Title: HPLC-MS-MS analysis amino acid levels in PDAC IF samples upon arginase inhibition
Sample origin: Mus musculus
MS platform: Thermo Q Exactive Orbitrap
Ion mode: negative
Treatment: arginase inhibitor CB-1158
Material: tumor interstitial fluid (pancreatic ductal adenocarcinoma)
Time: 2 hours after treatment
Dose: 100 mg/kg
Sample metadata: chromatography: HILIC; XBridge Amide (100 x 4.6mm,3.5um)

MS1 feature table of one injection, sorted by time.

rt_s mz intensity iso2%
303 93.0094 3.5e4 -
303 79.0304 3.3e4 -
303 120.0204 3.1e4 -
303 120.0316 2.8e4 -
303 161.9637 2.6e4 -
303 86.0252 2.4e4 -
304 285.7835 5.1e4 -
304 135.0199 3.5e4 -
304 236.8726 3.4e4 -
304 113.0357 2.6e4 -
306 135.9210 9.1e5 -
306 116.9726 8.5e5 -
306 119.9471 8.2e5 -
306 110.8991 7.8e5 -
306 92.9281 5.3e5 -
306 94.9251 3.0e5 -
306 137.9181 2.9e5 -
306 121.9441 2.8e5 -
306 118.9696 2.4e5 -
306 219.0147 2.3e5 -
306 160.9355 1.7e5 -
306 159.9394 1.2e5 -
306 112.8961 8.6e4 -
306 85.0047 8.1e4 -
306 254.0154 4.8e4 -
306 156.9841 4.6e4 -
307 99.0087 6.6e5 -
307 111.0088 5.3e5 -
307 347.0260 3.4e5 -
307 134.9435 2.7e5 -
307 130.9574 2.7e5 -
307 117.9288 2.7e5 -
307 98.0247 2.4e5 -
307 216.0150 2.3e5 -
307 289.0566 2.0e5 -
307 254.9682 1.1e5 -
307 114.9342 1.0e5 -
307 156.0015 9.7e4 -
307 383.0028 9.0e4 -
307 167.8777 8.6e4 -
307 391.9780 8.6e4 -
307 114.9364 7.4e4 -
307 163.1130 5.7e4 -
307 336.9712 4.9e4 -
307 141.0125 4.9e4 -
307 352.9455 4.8e4 -
309 173.0093 8.9e5 -
309 165.0195 4.8e5 -
309 177.0407 3.8e5 -
309 243.1966 3.2e5 -
309 115.0038 3.1e5 -
309 393.2782 2.9e5 -
309 241.0306 2.8e5 -
309 275.1420 2.0e5 -
309 135.9452 1.9e5 -
309 301.0518 1.3e5 -
309 277.1579 1.0e5 -
309 311.1690 9.7e4 -
309 325.1845 9.2e4 -
309 263.0409 9.0e4 -
309 137.9407 8.1e4 -
309 83.0142 8.0e4 -
309 293.1761 7.5e4 -
309 243.0276 7.4e4 -
309 167.1079 7.0e4 -
309 398.0319 5.8e4 -
309 365.2470 5.0e4 -
309 121.0314 4.8e4 -
309 125.0246 3.9e4 -
309 143.0357 3.8e4 -
310 237.1498 7.4e5 -
310 241.0723 4.9e5 -
310 447.1350 2.9e5 -
310 181.0508 2.3e5 -
310 267.0905 1.6e5 -
310 163.0403 1.6e5 -
310 497.1674 1.2e5 -
310 313.2387 1.1e5 -
310 126.9361 1.1e5 -
310 191.0564 9.8e4 -
310 315.2547 9.0e4 -
310 177.0924 7.3e4 -
310 168.0305 3.3e4 -
310 94.9906 2.6e4 -
311 185.1185 8.4e5 -
311 190.9489 7.5e5 -
311 211.1342 4.6e5 -
311 253.1448 4.5e5 -
311 422.3282 2.1e5 -
311 141.0922 2.1e5 -
311 171.0779 1.9e5 -
311 163.0766 1.6e5 -
311 197.1186 1.4e5 -
311 192.9459 1.2e5 -
311 199.1341 1.0e5 -
311 227.1655 9.5e4 -
311 95.0251 8.2e4 -
311 337.2389 7.7e4 -
311 198.0410 7.5e4 -
311 126.0561 6.9e4 -
311 163.0613 6.8e4 -
311 142.9987 6.8e4 -
311 180.0669 6.2e4 -
311 153.0558 5.9e4 -
311 267.0275 4.3e4 -
311 389.2709 4.0e4 -
311 153.0194 3.5e4 -
313 202.0512 5.8e5 -
313 333.1114 5.7e5 33
313 333.2075 4.9e5 -
313 101.0608 4.1e5 -
313 353.2339 3.6e5 -
313 481.2813 3.2e5 -
313 385.1743 2.6e5 -
313 209.0821 2.4e5 -
313 227.0329 2.3e5 -
313 205.0355 2.3e5 -
313 129.0519 2.2e5 -
313 164.0355 2.1e5 -
313 483.1772 2.1e5 -
313 211.0590 1.8e5 -
313 192.0828 1.7e5 -
313 335.2234 1.6e5 -
313 226.1450 1.6e5 -
313 414.2140 1.5e5 -
313 315.1969 1.4e5 -
313 183.1028 1.4e5 -
313 283.1918 1.3e5 -
313 252.1606 1.3e5 -
313 467.2029 1.2e5 -
313 134.0612 1.2e5 -
313 250.1661 1.2e5 -
313 285.2072 1.0e5 -
313 201.1499 1.0e5 -
313 233.1184 9.7e4 -
313 209.1184 9.7e4 -
313 227.1290 8.7e4 -
313 321.0835 8.4e4 -
313 317.1971 8.1e4 -
313 363.2546 7.9e4 -
313 379.2494 7.8e4 -
313 193.1081 7.6e4 -
313 329.2341 7.5e4 -
313 287.2230 7.2e4 -
313 449.1958 7.1e4 -
313 87.0203 6.6e4 -
313 162.0562 6.5e4 -
313 281.1759 6.5e4 -
313 389.2104 6.4e4 -
313 399.1887 6.2e4 -
313 339.2548 6.1e4 -
313 201.1134 6.0e4 -
313 127.0767 5.9e4 -
313 250.1450 5.7e4 -
313 239.1290 5.4e4 -
313 155.0715 5.2e4 -
313 496.2740 4.9e4 -
313 197.0932 3.9e4 -
313 152.0354 3.0e4 -
313 361.2392 2.6e4 -
314 355.2242 4.2e5 -
314 389.1919 3.5e5 -
314 178.0511 3.1e5 -
314 173.1185 2.4e5 -
314 114.0198 1.9e5 -
314 255.1604 7.0e4 -
314 186.0522 4.7e4 -
314 170.0462 4.0e4 -
316 487.2372 1.3e5 -
316 395.2750 9.0e4 -
316 394.2816 6.3e4 -
316 232.0617 5.9e4 -
316 269.1395 5.8e4 -
316 135.0053 3.9e4 -
316 173.0204 3.7e4 -
317 115.0765 7.2e5 65
317 288.1566 1.9e5 -
317 268.1667 1.6e5 -
317 498.2895 1.2e5 -
317 154.0371 5.2e4 -
317 367.0378 4.6e4 -
317 80.9654 4.0e4 -
317 222.1138 3.5e4 -
317 96.9697 3.3e4 -
319 309.0288 8.7e5 4
319 361.1806 5.8e5 -
319 225.1610 5.7e5 -
319 121.0409 2.0e5 -
319 271.1663 1.8e5 -
319 79.9575 1.4e5 -
319 136.0118 8.0e4 -
319 327.0397 5.7e4 -
319 208.9748 5.4e4 -
319 181.0621 4.8e4 -
319 232.9895 3.9e4 -
319 160.9077 3.2e4 -
319 213.1134 3.1e4 -
319 220.9959 2.6e4 -
319 86.0252 2.3e4 -
320 113.0609 5.1e4 -
320 147.0123 3.5e4 -
320 164.9864 3.4e4 -
320 179.0716 3.2e4 -
320 127.1130 3.2e4 -
321 341.2086 6.3e5 -
321 359.1902 2.4e5 -
321 474.2646 1.7e5 -
321 257.1760 1.0e5 -
321 237.0981 9.4e4 -
321 210.9904 6.1e4 -
321 391.9780 4.7e4 -
321 115.0436 4.5e4 -
321 403.3071 3.3e4 -
321 361.2143 3.3e4 -
321 97.0407 3.3e4 -
321 415.3071 3.0e4 -
321 231.1756 2.5e4 -
321 255.2190 1.9e4 -
323 240.1009 5.8e5 28
323 204.1243 4.9e5 -
323 158.9121 1.9e5 -
323 183.0664 1.3e5 -
323 115.0354 6.9e4 -
323 264.1453 3.3e4 -
323 220.0952 3.0e4 -
323 345.1195 2.5e4 -
324 254.9818 6.8e5 5
324 307.0683 5.3e4 -
324 321.1014 5.0e4 -
324 167.8368 4.2e4 -
324 127.8975 3.3e4 -
324 253.0752 3.2e4 -
326 208.9349 1.8e5 -
326 213.0172 1.1e5 -
326 108.9020 1.1e5 -
326 320.1718 8.6e4 -
326 210.9316 7.7e4 -
326 110.8990 7.4e4 -
326 172.9990 4.3e4 -
326 120.0568 3.4e4 -
326 250.9818 3.4e4 -
326 71.0503 3.3e4 -
326 393.2286 3.2e4 -
326 171.8745 3.1e4 -
326 185.5764 2.0e4 -
326 228.1242 2.0e4 -
326 220.0180 2.0e4 -
327 149.0609 7.7e5 -
327 197.0432 1.3e5 -
327 156.9978 7.6e4 -
327 109.0408 7.4e4 -
327 160.0404 7.3e4 -
327 278.1529 6.3e4 -
327 335.0905 5.2e4 -
327 188.9729 3.9e4 -
327 169.8342 2.9e4 -
327 247.1342 2.8e4 -
327 148.0617 2.1e4 -
329 242.1763 7.2e5 -
329 398.2666 2.7e5 -
329 454.2928 2.7e5 -
329 401.2411 1.7e5 -
329 313.2386 1.4e5 -
329 116.0517 1.0e5 -
329 233.0216 6.1e4 -
329 87.0454 5.6e4 -
329 117.9969 5.1e4 -
329 192.9908 4.2e4 -
329 194.9061 3.8e4 -
329 105.9604 3.5e4 -
329 299.0059 2.3e4 -
329 112.9995 2.2e4 -
330 188.0719 5.7e5 -
330 145.0871 1.8e5 -
330 217.0482 9.6e4 -
330 401.3015 4.8e4 -
330 375.1856 3.4e4 -
330 123.0564 3.0e4 -
330 296.0659 3.0e4 -
330 143.0544 2.5e4 -
330 354.2370 2.3e4 -
332 309.0618 2.6e5 -
332 191.1079 4.0e4 -
332 299.0522 3.7e4 -
333 136.9915 5.5e5 -
333 91.0303 2.6e5 -
333 391.2858 1.7e5 -
333 464.3153 1.7e5 -
333 347.0261 1.5e5 -
333 125.9004 9.1e4 -
333 356.1039 7.0e4 -
333 332.0592 6.9e4 -
333 208.9943 6.7e4 -
333 383.0026 4.6e4 -
333 138.9875 4.4e4 -
333 445.1872 3.0e4 -
333 208.9992 2.7e4 -
333 299.1138 2.6e4 -
333 334.0563 2.2e4 -
334 452.3106 6.5e4 -
334 197.0318 5.5e4 -
334 287.0021 5.1e4 -
334 211.0012 3.5e4 -
334 122.0856 3.1e4 -
334 448.2711 2.7e4 -
334 99.0199 1.9e4 -
336 405.2653 1.5e5 -
336 441.2420 1.3e5 38
336 169.8777 8.2e4 -
336 175.0977 7.7e4 -
336 259.0225 5.8e4 -
336 220.0384 4.2e4 -
336 319.1039 2.7e4 -
336 129.0305 2.3e4 -
336 169.0509 2.1e4 -
336 121.0140 2.1e4 -
336 209.0676 2.1e4 -
336 239.0597 2.0e4 -
337 333.1195 2.5e5 -
337 405.2055 9.0e4 -
337 208.9778 6.1e4 -
337 196.9945 3.8e4 -
337 418.1719 3.7e4 -
337 116.9345 3.3e4 -
337 200.0200 2.7e4 -
337 213.1134 2.1e4 -
337 232.9792 2.1e4 -
339 462.2996 2.1e5 -
339 419.2211 1.3e5 28
339 147.0452 3.8e4 -
339 215.0929 2.9e4 -
339 146.0460 2.4e4 -
340 66.0116 2.5e4 -
340 131.0237 2.2e4 -
342 311.2230 6.4e5 -
342 91.0303 2.9e5 -
342 219.0147 2.7e5 -
342 197.0223 1.7e5 -
342 138.0198 7.1e4 -
342 221.0669 6.3e4 -
342 141.0125 6.0e4 -
342 199.0194 5.9e4 -
342 284.0556 4.8e4 -
342 399.0073 3.2e4 -
342 237.0083 2.9e4 -
342 407.2022 2.9e4 -
342 127.0039 2.9e4 -
342 146.9856 2.6e4 -
342 406.2088 2.6e4 -
342 185.0457 2.5e4 -
342 100.0404 2.4e4 -
342 144.0304 2.4e4 -
342 120.0204 2.2e4 -
343 436.2839 6.9e5 -
343 451.3072 2.2e5 -
343 161.0456 1.8e5 -
343 293.0547 1.6e5 -
343 263.0408 1.6e5 -
343 329.2338 9.8e4 -
343 460.2839 7.9e4 -
343 320.1750 7.3e4 -
343 156.9975 7.0e4 -
343 339.0727 6.2e4 -
343 187.0614 5.5e4 -
343 143.0352 4.7e4 -
343 306.1592 4.4e4 -
343 308.1004 4.3e4 -
343 142.0147 3.9e4 -
343 295.0527 3.8e4 -
343 357.1305 3.6e4 -
343 186.0561 3.6e4 -
343 365.0365 3.3e4 -
343 175.0614 3.0e4 -
343 122.0725 2.8e4 -
343 65.0163 2.5e4 -
343 143.0463 2.4e4 -
343 157.0143 2.3e4 -
343 233.0420 2.3e4 -
345 200.1294 2.8e5 -
345 300.2004 1.2e5 -
345 149.0245 5.8e4 -
345 192.0232 4.4e4 -
345 374.1461 4.3e4 -
345 186.0774 3.0e4 -
345 201.1133 2.8e4 -
345 160.9077 2.6e4 -
345 217.0118 2.6e4 -
345 180.0879 2.4e4 -
345 86.0251 2.3e4 -
345 255.2469 2.0e4 -
346 78.9191 9.1e5 -
346 369.2288 5.7e5 -
346 393.2781 3.6e5 -
346 165.0558 3.1e5 -
346 359.2920 9.1e4 -
346 257.0784 6.9e4 -
346 173.0457 4.5e4 -
346 200.0025 4.0e4 -
346 403.3072 3.8e4 -
346 147.0665 3.5e4 -
